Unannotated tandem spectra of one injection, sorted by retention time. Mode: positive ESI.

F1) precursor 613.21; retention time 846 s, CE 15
73.05 (24)
147.07 (22)
221.10 (34)
227.21 (19)
267.01 (25)
268.01 (22)
269.01 (45)
281.06 (30)
282.06 (20)
283.06 (27)
328.98 (19)
355.08 (39)
356.09 (67)
357.08 (100)
358.08 (43)
403.00 (23)
613.20 (18)
613.51 (30)

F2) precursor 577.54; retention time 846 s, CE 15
55.06 (2)
69.07 (2)
83.09 (2)
95.09 (2)
109.11 (2)
135.12 (2)
147.07 (3)
165.17 (2)
221.10 (2)
223.09 (2)
265.26 (3)
267.01 (2)
281.06 (3)
281.07 (3)
401.00 (4)
460.40 (2)
504.30 (2)
577.54 (100)

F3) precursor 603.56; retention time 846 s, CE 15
79.06 (3)
81.07 (2)
95.09 (2)
109.11 (3)
111.08 (2)
121.11 (3)
135.12 (4)
137.14 (2)
239.13 (2)
252.28 (1)
264.28 (19)
265.26 (7)
265.28 (7)
292.31 (1)
439.22 (2)
575.13 (4)
603.52 (2)
603.56 (100)

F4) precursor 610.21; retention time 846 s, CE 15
73.05 (10)
147.07 (17)
221.09 (35)
222.10 (7)
267.01 (52)
268.01 (14)
269.01 (8)
281.06 (41)
282.06 (11)
326.98 (8)
355.08 (100)
356.09 (35)
357.08 (19)
401.00 (18)
402.00 (6)
403.00 (6)
415.06 (6)
610.21 (14)

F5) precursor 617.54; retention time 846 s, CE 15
81.07 (4)
93.07 (3)
250.26 (3)
252.28 (9)
252.28 (5)
264.28 (68)
265.29 (15)
282.29 (6)
282.29 (5)
339.30 (3)
543.50 (3)
599.52 (5)
600.53 (3)
617.48 (3)
617.54 (100)

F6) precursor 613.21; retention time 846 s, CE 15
73.05 (14)
221.09 (33)
223.09 (29)
267.01 (23)
268.01 (19)
269.01 (56)
270.01 (19)
281.07 (27)
282.06 (23)
283.06 (28)
355.09 (49)
356.09 (35)
357.08 (100)
358.08 (34)
359.08 (26)
403.00 (19)
613.21 (15)
613.51 (68)

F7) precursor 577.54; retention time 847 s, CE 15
81.07 (4)
95.09 (2)
97.10 (3)
135.12 (3)
221.09 (2)
221.10 (3)
223.09 (4)
247.25 (2)
265.26 (2)
266.27 (2)
267.01 (2)
268.01 (2)
281.06 (6)
326.98 (3)
355.08 (4)
401.00 (3)
401.22 (2)
577.54 (100)

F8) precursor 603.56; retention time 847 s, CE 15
67.06 (4)
81.08 (3)
83.09 (2)
93.08 (2)
95.09 (2)
121.11 (6)
135.12 (2)
147.12 (3)
149.14 (3)
264.28 (10)
265.26 (5)
293.22 (3)
311.27 (2)
350.31 (2)
543.83 (2)
575.12 (2)
603.49 (2)
603.56 (100)

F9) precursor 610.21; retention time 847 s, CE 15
73.05 (10)
147.07 (18)
221.09 (40)
222.10 (12)
267.01 (68)
268.01 (15)
269.01 (8)
281.06 (47)
282.06 (8)
283.06 (7)
326.98 (12)
355.08 (100)
356.09 (36)
357.08 (26)
401.00 (18)
402.00 (8)
415.06 (7)
610.21 (18)

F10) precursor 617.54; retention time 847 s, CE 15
135.12 (3)
250.26 (12)
252.28 (8)
264.28 (74)
265.28 (13)
282.29 (13)
543.50 (3)
588.64 (3)
599.53 (4)
617.47 (4)
617.54 (100)

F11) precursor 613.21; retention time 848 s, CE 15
73.05 (24)
147.07 (18)
221.10 (19)
222.09 (17)
223.09 (22)
267.01 (16)
268.01 (21)
269.01 (31)
281.06 (27)
282.06 (33)
283.06 (23)
355.08 (45)
356.09 (65)
357.08 (100)
358.08 (58)
613.21 (33)
613.50 (28)
613.52 (28)

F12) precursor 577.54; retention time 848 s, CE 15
67.06 (2)
95.09 (2)
121.11 (3)
161.03 (2)
216.85 (2)
221.09 (2)
222.10 (4)
267.01 (5)
269.01 (2)
281.06 (4)
281.07 (4)
355.08 (3)
401.00 (2)
415.05 (3)
423.49 (3)
564.70 (2)
577.27 (2)
577.54 (100)

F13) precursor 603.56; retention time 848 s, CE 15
79.06 (2)
81.07 (4)
109.11 (2)
121.11 (4)
122.11 (2)
135.12 (2)
149.14 (2)
224.04 (2)
264.28 (18)
265.26 (5)
265.27 (3)
265.28 (2)
293.23 (4)
339.30 (4)
351.84 (2)
505.75 (2)
575.12 (3)
603.56 (100)

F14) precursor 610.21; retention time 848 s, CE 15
73.05 (9)
147.07 (15)
221.09 (38)
222.09 (7)
267.01 (50)
268.01 (14)
269.01 (7)
281.06 (37)
282.06 (12)
283.06 (6)
326.98 (8)
355.09 (100)
356.09 (30)
357.08 (16)
401.00 (15)
402.00 (7)
415.05 (7)
610.21 (13)

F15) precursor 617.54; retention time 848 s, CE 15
107.09 (3)
250.26 (9)
252.28 (5)
264.28 (68)
265.28 (7)
282.29 (9)
339.30 (5)
543.50 (3)
599.53 (3)
617.54 (100)

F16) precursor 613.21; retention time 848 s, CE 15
147.07 (19)
221.09 (43)
222.10 (23)
223.09 (16)
267.01 (37)
268.01 (24)
269.01 (35)
270.01 (13)
281.06 (22)
282.06 (19)
283.06 (30)
355.09 (28)
356.08 (51)
357.08 (100)
358.08 (26)
359.08 (12)
613.21 (14)
613.50 (59)

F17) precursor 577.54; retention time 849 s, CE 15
67.06 (4)
73.05 (3)
79.06 (3)
81.07 (3)
84.09 (4)
109.11 (2)
135.12 (2)
147.07 (3)
149.14 (2)
221.09 (2)
222.10 (2)
267.01 (5)
326.98 (2)
355.09 (5)
363.54 (2)
401.90 (3)
457.17 (2)
577.54 (100)

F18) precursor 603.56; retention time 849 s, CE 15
81.07 (2)
93.07 (3)
95.09 (3)
107.09 (3)
109.11 (3)
121.11 (3)
136.13 (2)
222.24 (2)
247.25 (3)
248.26 (3)
263.25 (2)
264.28 (15)
265.28 (3)
282.29 (5)
603.43 (2)
603.49 (4)
603.51 (3)
603.56 (100)

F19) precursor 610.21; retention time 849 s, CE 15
73.05 (7)
147.07 (16)
221.09 (36)
222.10 (9)
250.98 (5)
267.01 (48)
268.01 (14)
269.01 (7)
281.06 (41)
282.06 (11)
326.98 (6)
355.08 (100)
356.09 (38)
357.08 (20)
358.08 (5)
401.00 (14)
402.00 (8)
610.21 (13)

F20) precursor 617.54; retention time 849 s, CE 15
250.26 (10)
252.28 (7)
264.28 (90)
265.29 (16)
282.29 (11)
339.30 (4)
543.50 (4)
617.54 (100)

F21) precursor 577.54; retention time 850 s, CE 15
67.06 (4)
81.07 (7)
83.09 (3)
95.09 (3)
96.09 (3)
147.07 (4)
173.09 (3)
221.09 (8)
265.03 (3)
265.27 (2)
267.01 (3)
281.07 (3)
313.29 (2)
356.08 (3)
357.08 (2)
401.00 (3)
577.39 (4)
577.54 (100)

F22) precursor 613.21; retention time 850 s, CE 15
147.07 (28)
221.09 (30)
222.09 (28)
223.09 (25)
267.01 (40)
268.01 (31)
269.01 (43)
270.01 (13)
281.06 (36)
282.06 (19)
283.06 (30)
355.09 (43)
356.08 (49)
357.08 (100)
358.08 (44)
403.00 (23)
404.00 (16)
613.51 (61)

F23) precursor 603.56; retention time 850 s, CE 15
79.06 (4)
81.07 (8)
135.12 (3)
163.16 (3)
207.11 (3)
247.25 (3)
251.27 (3)
264.28 (18)
265.26 (5)
265.28 (3)
265.29 (5)
275.21 (4)
283.29 (3)
293.22 (4)
327.09 (4)
560.40 (3)
603.49 (3)
603.56 (100)

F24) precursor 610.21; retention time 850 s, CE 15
73.05 (9)
147.07 (16)
221.09 (35)
222.09 (9)
267.01 (53)
268.01 (13)
269.01 (7)
281.06 (43)
282.06 (11)
283.06 (4)
326.98 (9)
355.09 (100)
356.09 (36)
357.08 (22)
401.00 (18)
402.00 (10)
415.06 (5)
610.21 (23)

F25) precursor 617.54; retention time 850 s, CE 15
173.14 (3)
250.26 (3)
252.28 (5)
264.28 (60)
265.28 (6)
265.29 (7)
282.29 (8)
339.30 (4)
599.53 (4)
617.54 (100)

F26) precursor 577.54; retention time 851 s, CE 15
67.06 (4)
81.07 (2)
95.09 (6)
147.07 (4)
166.18 (2)
193.13 (3)
257.20 (3)
265.26 (2)
267.01 (5)
268.15 (2)
281.06 (2)
326.97 (2)
355.08 (4)
417.05 (2)
529.16 (2)
575.12 (3)
577.44 (2)
577.54 (100)

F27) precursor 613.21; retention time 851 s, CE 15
147.07 (21)
221.09 (19)
222.09 (18)
223.09 (16)
267.01 (35)
268.01 (19)
269.01 (38)
281.06 (19)
282.06 (13)
283.06 (30)
355.09 (40)
356.09 (51)
357.08 (100)
358.08 (31)
402.00 (19)
403.00 (16)
613.50 (15)
613.51 (31)

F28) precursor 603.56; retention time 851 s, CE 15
69.07 (4)
81.07 (5)
95.09 (2)
121.11 (3)
135.12 (6)
163.16 (3)
193.13 (2)
264.28 (9)
264.29 (5)
265.26 (6)
265.29 (3)
281.32 (2)
282.29 (4)
293.22 (5)
314.29 (2)
427.17 (2)
603.52 (5)
603.56 (100)

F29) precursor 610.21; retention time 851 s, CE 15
73.05 (7)
147.07 (15)
221.09 (34)
222.09 (8)
267.01 (52)
268.01 (12)
269.01 (7)
281.06 (35)
282.06 (9)
283.06 (5)
326.98 (8)
355.09 (100)
356.09 (33)
357.08 (22)
401.00 (19)
402.00 (7)
415.05 (6)
610.21 (15)

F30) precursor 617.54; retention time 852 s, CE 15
145.11 (5)
250.26 (8)
252.28 (5)
264.28 (73)
265.28 (14)
282.29 (6)
599.53 (6)
617.48 (4)
617.54 (100)

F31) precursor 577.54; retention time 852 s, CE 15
61.91 (3)
69.07 (2)
81.07 (3)
86.11 (2)
93.07 (3)
135.12 (2)
147.07 (2)
149.14 (3)
156.45 (2)
204.87 (2)
221.10 (3)
265.26 (4)
267.01 (2)
281.07 (3)
282.06 (2)
337.19 (2)
355.08 (5)
577.54 (100)

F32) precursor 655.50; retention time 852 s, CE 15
109.10 (4)
145.11 (4)
161.13 (4)
285.26 (4)
301.38 (4)
313.29 (6)
324.12 (4)
380.33 (5)
390.44 (7)
392.52 (4)
398.58 (5)
403.25 (4)
446.39 (5)
465.25 (5)
467.43 (5)
495.42 (5)
641.13 (5)
655.50 (100)

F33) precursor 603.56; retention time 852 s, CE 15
67.06 (3)
81.07 (3)
93.08 (3)
109.10 (4)
109.11 (4)
123.12 (4)
233.20 (3)
264.28 (12)
264.28 (7)
265.26 (3)
275.21 (4)
282.29 (3)
291.21 (3)
293.22 (4)
293.23 (4)
341.32 (3)
586.61 (3)
603.56 (100)

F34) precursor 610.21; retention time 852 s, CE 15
73.05 (7)
147.07 (18)
221.09 (37)
222.09 (6)
267.01 (58)
268.01 (13)
269.01 (9)
281.06 (39)
282.06 (13)
326.98 (6)
355.09 (100)
356.09 (32)
357.08 (23)
358.08 (6)
401.00 (19)
402.00 (8)
415.05 (6)
610.21 (12)

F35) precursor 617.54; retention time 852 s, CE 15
109.11 (4)
250.26 (8)
252.28 (4)
261.23 (4)
264.28 (88)
265.28 (12)
282.29 (9)
599.53 (4)
617.54 (100)

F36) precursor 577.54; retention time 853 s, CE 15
69.07 (2)
81.07 (2)
95.09 (2)
109.11 (2)
147.07 (2)
148.07 (2)
151.16 (2)
221.10 (5)
247.25 (2)
267.01 (2)
281.06 (2)
281.07 (3)
355.08 (5)
356.09 (2)
402.00 (4)
402.99 (2)
577.22 (2)
577.54 (100)

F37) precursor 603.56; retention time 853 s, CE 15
81.07 (6)
93.08 (6)
95.09 (3)
109.11 (3)
121.11 (7)
135.12 (3)
149.14 (2)
161.14 (3)
252.28 (3)
264.28 (21)
265.26 (5)
265.29 (3)
282.29 (6)
293.22 (4)
339.30 (2)
575.13 (3)
603.49 (3)
603.56 (100)

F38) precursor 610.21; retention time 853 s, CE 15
73.05 (9)
147.07 (14)
221.09 (35)
222.10 (7)
250.98 (6)
267.01 (59)
268.01 (16)
269.01 (8)
281.06 (47)
282.06 (7)
326.98 (8)
355.08 (100)
356.09 (36)
357.08 (20)
401.00 (19)
402.00 (9)
415.05 (8)
610.21 (18)

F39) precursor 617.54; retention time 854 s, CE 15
249.12 (3)
250.26 (7)
252.28 (8)
264.28 (56)
265.28 (10)
282.29 (12)
339.30 (2)
599.53 (3)
600.54 (3)
617.54 (100)

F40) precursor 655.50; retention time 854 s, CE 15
67.06 (6)
126.11 (7)
148.00 (7)
196.27 (6)
227.21 (30)
227.22 (10)
289.19 (7)
293.23 (6)
313.29 (11)
339.30 (9)
341.32 (7)
387.03 (6)
400.38 (8)
424.07 (7)
584.22 (10)
617.48 (7)
626.62 (6)
655.50 (100)

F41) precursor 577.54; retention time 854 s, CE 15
79.06 (3)
95.09 (5)
121.11 (3)
133.51 (2)
221.09 (7)
245.24 (3)
247.25 (3)
267.01 (4)
267.01 (2)
281.06 (3)
293.24 (2)
354.50 (3)
355.08 (5)
423.11 (5)
525.66 (2)
577.47 (7)
577.51 (4)
577.54 (100)

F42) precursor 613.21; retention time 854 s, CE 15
147.07 (44)
221.09 (33)
222.09 (30)
223.09 (29)
267.01 (58)
268.01 (66)
269.01 (96)
281.06 (48)
281.07 (39)
283.06 (78)
355.09 (79)
356.08 (100)
357.08 (85)
358.08 (32)
358.09 (34)
613.22 (42)
613.50 (64)
613.51 (60)

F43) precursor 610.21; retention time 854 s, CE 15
73.05 (10)
147.07 (13)
149.05 (4)
207.04 (4)
221.09 (30)
222.09 (7)
267.01 (47)
268.01 (10)
281.06 (35)
282.06 (10)
283.06 (4)
326.98 (8)
355.09 (100)
356.09 (29)
357.08 (18)
401.00 (17)
415.05 (7)
610.21 (13)

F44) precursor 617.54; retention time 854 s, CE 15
135.12 (3)
250.26 (5)
250.27 (4)
252.28 (7)
264.28 (71)
265.28 (14)
282.29 (9)
282.30 (3)
339.30 (3)
599.53 (3)
617.54 (100)

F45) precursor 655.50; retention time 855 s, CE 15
94.23 (4)
106.96 (6)
184.90 (4)
227.21 (7)
314.29 (4)
323.18 (5)
365.25 (4)
397.32 (5)
398.31 (4)
442.60 (3)
550.31 (6)
572.12 (4)
573.37 (4)
636.49 (4)
645.47 (4)
655.50 (100)
655.53 (5)
655.59 (4)

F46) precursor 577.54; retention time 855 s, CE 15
81.07 (2)
97.11 (3)
109.11 (5)
121.11 (3)
135.12 (3)
147.07 (3)
149.14 (4)
165.18 (3)
199.18 (3)
265.26 (3)
267.01 (6)
281.06 (3)
282.07 (2)
355.08 (6)
356.09 (3)
438.36 (3)
458.00 (2)
577.55 (100)

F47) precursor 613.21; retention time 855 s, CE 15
147.07 (41)
221.09 (45)
222.10 (25)
223.09 (31)
267.01 (29)
268.01 (19)
268.01 (19)
269.01 (57)
282.06 (31)
283.06 (29)
284.06 (21)
355.08 (64)
356.09 (35)
357.08 (100)
358.08 (28)
403.00 (27)
613.21 (24)
613.51 (84)

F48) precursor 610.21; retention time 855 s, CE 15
73.05 (12)
147.07 (18)
221.09 (34)
222.09 (8)
267.01 (58)
268.01 (18)
269.01 (6)
281.06 (40)
282.06 (12)
283.06 (5)
326.98 (9)
355.08 (100)
356.09 (33)
357.08 (20)
401.00 (15)
402.00 (8)
415.05 (5)
610.21 (14)

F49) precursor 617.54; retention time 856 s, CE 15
250.27 (5)
252.28 (8)
264.28 (75)
265.29 (6)
282.29 (5)
617.47 (3)
617.54 (100)

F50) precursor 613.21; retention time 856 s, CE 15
147.07 (37)
221.09 (51)
222.09 (25)
223.09 (33)
227.21 (33)
267.01 (42)
268.01 (44)
269.01 (93)
270.01 (27)
281.06 (34)
283.06 (39)
355.08 (42)
356.09 (60)
357.08 (100)
358.08 (44)
403.00 (40)
613.21 (19)
613.51 (89)

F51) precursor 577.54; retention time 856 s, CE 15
67.06 (4)
93.07 (3)
109.10 (3)
123.12 (3)
147.07 (2)
149.15 (3)
221.09 (5)
265.26 (2)
265.27 (2)
266.27 (3)
267.01 (2)
281.06 (2)
317.12 (2)
355.09 (5)
401.00 (4)
402.00 (2)
577.43 (2)
577.54 (100)

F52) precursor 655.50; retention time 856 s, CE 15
147.12 (7)
183.12 (7)
239.25 (7)
299.22 (10)
355.00 (7)
379.31 (7)
481.30 (7)
509.48 (9)
524.49 (6)
615.46 (9)
617.48 (9)
645.02 (6)
650.99 (8)
655.30 (10)
655.40 (6)
655.49 (50)
655.50 (100)
655.56 (10)

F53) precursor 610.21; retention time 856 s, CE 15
73.05 (10)
147.07 (13)
207.04 (6)
221.09 (35)
222.10 (9)
267.01 (58)
268.01 (12)
269.01 (7)
281.06 (40)
282.06 (13)
326.98 (8)
355.09 (100)
356.09 (36)
357.08 (18)
401.00 (18)
402.00 (7)
415.05 (7)
610.21 (15)

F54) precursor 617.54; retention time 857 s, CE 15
249.12 (3)
250.26 (5)
252.28 (3)
264.28 (80)
265.28 (13)
282.29 (7)
599.53 (4)
600.63 (4)
601.64 (4)
617.54 (100)

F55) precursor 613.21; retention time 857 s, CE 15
147.07 (34)
221.09 (24)
223.09 (31)
267.01 (42)
268.01 (31)
269.01 (65)
281.06 (37)
282.06 (27)
283.06 (19)
283.06 (22)
355.09 (30)
356.09 (72)
357.08 (100)
358.08 (37)
403.00 (36)
613.21 (19)
613.50 (42)
613.52 (26)

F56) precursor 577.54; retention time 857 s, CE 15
73.05 (2)
81.07 (5)
82.08 (4)
95.09 (4)
105.08 (3)
109.11 (3)
121.11 (2)
123.12 (4)
147.07 (4)
221.09 (6)
221.10 (2)
223.09 (3)
265.27 (3)
265.27 (3)
281.06 (9)
401.00 (2)
577.50 (2)
577.54 (100)

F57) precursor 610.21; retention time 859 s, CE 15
73.05 (11)
147.07 (16)
221.09 (37)
222.09 (9)
267.01 (56)
268.01 (15)
269.01 (9)
281.06 (42)
282.06 (9)
283.06 (6)
326.98 (8)
355.09 (100)
356.09 (30)
357.08 (18)
401.00 (18)
402.00 (8)
415.05 (9)
610.21 (20)

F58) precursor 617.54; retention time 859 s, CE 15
81.07 (3)
95.09 (3)
250.26 (10)
252.28 (8)
264.28 (62)
265.28 (12)
282.29 (7)
282.30 (3)
283.30 (3)
339.30 (3)
354.39 (3)
485.05 (3)
599.53 (4)
600.52 (3)
617.49 (6)
617.54 (100)

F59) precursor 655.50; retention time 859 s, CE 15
152.21 (27)
177.10 (6)
203.16 (6)
210.59 (4)
297.25 (4)
313.29 (5)
395.22 (5)
399.35 (4)
402.85 (4)
467.40 (5)
469.41 (4)
543.42 (4)
617.47 (5)
620.26 (5)
637.56 (8)
639.42 (5)
639.53 (4)
655.50 (100)

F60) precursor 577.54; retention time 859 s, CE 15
83.09 (2)
93.08 (3)
121.11 (2)
147.07 (2)
149.14 (2)
167.35 (2)
221.09 (4)
247.25 (2)
265.27 (2)
267.01 (3)
299.08 (2)
355.09 (4)
361.26 (3)
402.00 (2)
445.77 (4)
536.42 (2)
577.42 (5)
577.54 (100)

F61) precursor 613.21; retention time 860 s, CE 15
73.08 (27)
147.07 (29)
221.09 (42)
227.21 (21)
267.01 (34)
268.01 (29)
269.01 (56)
281.06 (23)
282.06 (20)
283.06 (46)
355.09 (57)
356.08 (22)
356.09 (45)
357.08 (100)
358.08 (45)
402.99 (20)
613.21 (20)
613.51 (84)

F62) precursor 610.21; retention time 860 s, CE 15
73.05 (7)
147.07 (11)
207.04 (5)
221.09 (33)
222.10 (9)
265.03 (5)
267.01 (52)
268.01 (13)
281.06 (36)
282.06 (14)
326.98 (10)
355.09 (100)
356.09 (32)
357.08 (19)
401.00 (19)
402.00 (6)
403.00 (5)
610.21 (14)

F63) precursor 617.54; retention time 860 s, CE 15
249.12 (3)
250.27 (6)
252.28 (6)
264.28 (62)
265.28 (10)
282.29 (4)
339.31 (3)
599.53 (4)
601.64 (3)
617.48 (3)
617.54 (100)

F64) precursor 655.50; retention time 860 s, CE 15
73.01 (5)
227.21 (13)
228.22 (5)
249.12 (6)
299.78 (21)
350.12 (6)
355.27 (7)
362.28 (5)
383.25 (5)
572.67 (20)
573.37 (5)
577.30 (8)
603.68 (5)
616.20 (5)
617.49 (10)
655.32 (6)
655.50 (100)
655.55 (6)

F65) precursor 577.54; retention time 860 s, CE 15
67.06 (3)
73.05 (2)
81.07 (3)
95.09 (3)
97.10 (4)
121.11 (2)
135.12 (4)
147.07 (2)
168.96 (2)
191.06 (2)
267.01 (2)
281.32 (2)
355.08 (2)
404.15 (2)
407.19 (2)
525.18 (3)
570.98 (2)
577.54 (100)

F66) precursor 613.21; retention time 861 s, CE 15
147.07 (31)
221.09 (27)
223.09 (21)
267.01 (38)
268.01 (14)
268.01 (20)
269.01 (52)
270.01 (22)
282.07 (24)
283.06 (19)
313.29 (12)
355.08 (32)
356.09 (54)
357.08 (100)
358.08 (31)
403.00 (32)
525.12 (12)
613.51 (92)

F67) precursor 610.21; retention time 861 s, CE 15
73.05 (10)
147.07 (15)
221.09 (40)
222.09 (10)
250.98 (7)
267.01 (61)
268.01 (13)
269.01 (9)
281.06 (37)
282.07 (7)
283.06 (8)
326.98 (8)
355.08 (100)
356.09 (32)
357.08 (20)
401.00 (20)
415.06 (7)
610.21 (15)

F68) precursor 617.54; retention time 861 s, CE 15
249.12 (5)
250.26 (8)
252.28 (7)
264.28 (69)
265.28 (12)
282.29 (10)
599.53 (4)
617.48 (4)
617.54 (100)

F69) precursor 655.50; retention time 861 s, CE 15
95.09 (6)
109.11 (5)
136.08 (6)
198.11 (7)
227.21 (11)
252.28 (5)
252.91 (6)
332.89 (8)
355.27 (5)
385.34 (6)
439.36 (5)
448.17 (6)
453.71 (6)
509.48 (6)
537.51 (7)
551.65 (5)
575.26 (5)
655.50 (100)

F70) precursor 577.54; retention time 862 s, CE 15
67.06 (2)
81.07 (4)
91.06 (3)
121.11 (3)
221.09 (9)
243.68 (2)
264.70 (4)
267.01 (2)
323.60 (4)
326.98 (2)
355.08 (2)
365.21 (2)
380.06 (2)
381.23 (2)
454.48 (2)
577.50 (3)
577.54 (100)
577.87 (2)

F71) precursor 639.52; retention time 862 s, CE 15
171.13 (1)
203.19 (1)
269.24 (1)
283.28 (1)
293.24 (1)
311.25 (2)
339.30 (3)
340.30 (1)
369.37 (1)
410.97 (2)
501.00 (3)
569.29 (2)
593.50 (1)
600.51 (3)
639.31 (2)
639.33 (2)
639.52 (100)
639.59 (2)

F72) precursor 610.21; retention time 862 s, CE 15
73.05 (8)
147.07 (19)
207.04 (6)
221.09 (41)
222.09 (9)
267.01 (65)
268.01 (13)
281.06 (39)
282.06 (11)
283.06 (5)
326.98 (12)
355.08 (100)
356.09 (34)
357.08 (29)
358.09 (5)
401.00 (22)
402.00 (8)
610.21 (19)

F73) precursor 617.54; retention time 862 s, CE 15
81.07 (2)
93.07 (4)
145.11 (2)
249.12 (4)
250.26 (9)
261.23 (3)
264.28 (52)
265.28 (10)
282.29 (5)
339.30 (3)
599.53 (3)
600.53 (3)
617.48 (3)
617.54 (100)

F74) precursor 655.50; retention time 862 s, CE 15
109.08 (7)
160.13 (6)
171.03 (7)
236.16 (10)
271.18 (7)
313.28 (14)
325.46 (6)
352.16 (24)
481.49 (6)
495.47 (6)
500.32 (7)
550.02 (9)
552.02 (8)
584.63 (10)
617.48 (8)
641.47 (6)
655.48 (16)
655.50 (100)

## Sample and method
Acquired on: Waters SYNAPT G2-S
